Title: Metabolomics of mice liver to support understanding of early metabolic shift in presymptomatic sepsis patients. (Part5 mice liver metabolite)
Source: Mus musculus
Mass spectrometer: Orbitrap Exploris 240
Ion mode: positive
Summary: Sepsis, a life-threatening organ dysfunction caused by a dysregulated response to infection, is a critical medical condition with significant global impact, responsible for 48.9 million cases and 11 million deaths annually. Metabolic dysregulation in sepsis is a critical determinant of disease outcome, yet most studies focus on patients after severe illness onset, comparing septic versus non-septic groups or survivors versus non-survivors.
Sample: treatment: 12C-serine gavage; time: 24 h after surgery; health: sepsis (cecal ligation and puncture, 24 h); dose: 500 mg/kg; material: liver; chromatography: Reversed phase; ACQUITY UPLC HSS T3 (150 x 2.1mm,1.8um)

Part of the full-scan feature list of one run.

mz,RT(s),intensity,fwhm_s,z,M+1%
87.080,710,2.7e7,12,-,-
485.811,710,5.3e6,3,-,-
503.822,710,2.4e6,3,-,-
163.977,710,1.3e6,3,-,-
294.920,710,1.1e6,3,-,-
440.410,715,4.1e6,5,1,31
87.080,721,2.6e7,8,-,-
87.080,721,2.6e7,2,-,-
485.811,727,1.3e6,3,-,-
87.080,729,2.6e7,5,-,-
73.065,729,6.5e6,10,-,-
256.263,731,4.1e6,6,1,16
485.811,733,2.3e6,3,-,-
503.822,733,1.4e6,3,-,-
353.266,744,1.7e6,6,1,20
73.065,745,6.7e6,11,-,-
87.080,746,2.7e7,5,1,0
485.811,748,3.4e6,3,-,-
503.822,748,1.3e6,3,-,-
163.977,748,1.3e6,3,-,-
87.080,753,2.7e7,7,-,-
73.065,753,6.7e6,4,-,-
485.811,754,2.1e6,3,-,-
503.822,754,1.3e6,3,-,-
73.065,759,6.1e6,3,-,-
87.080,760,2.7e7,9,-,-
282.279,776,1.1e6,7,1,22
73.065,779,6.4e6,24,-,-
87.080,779,2.7e7,8,-,-
353.266,781,2.6e7,7,1,21
331.284,781,1.6e7,7,1,21
313.274,781,7.8e6,7,1,20
369.240,781,2.4e6,7,1,22
683.543,781,1.5e6,5,1,46
348.311,781,3.1e6,7,1,21
87.080,785,2.7e7,11,-,-
485.811,794,1.1e6,3,-,-
87.080,795,2.6e7,5,1,0
73.065,796,5.5e6,5,-,-
87.080,803,2.6e7,5,-,-
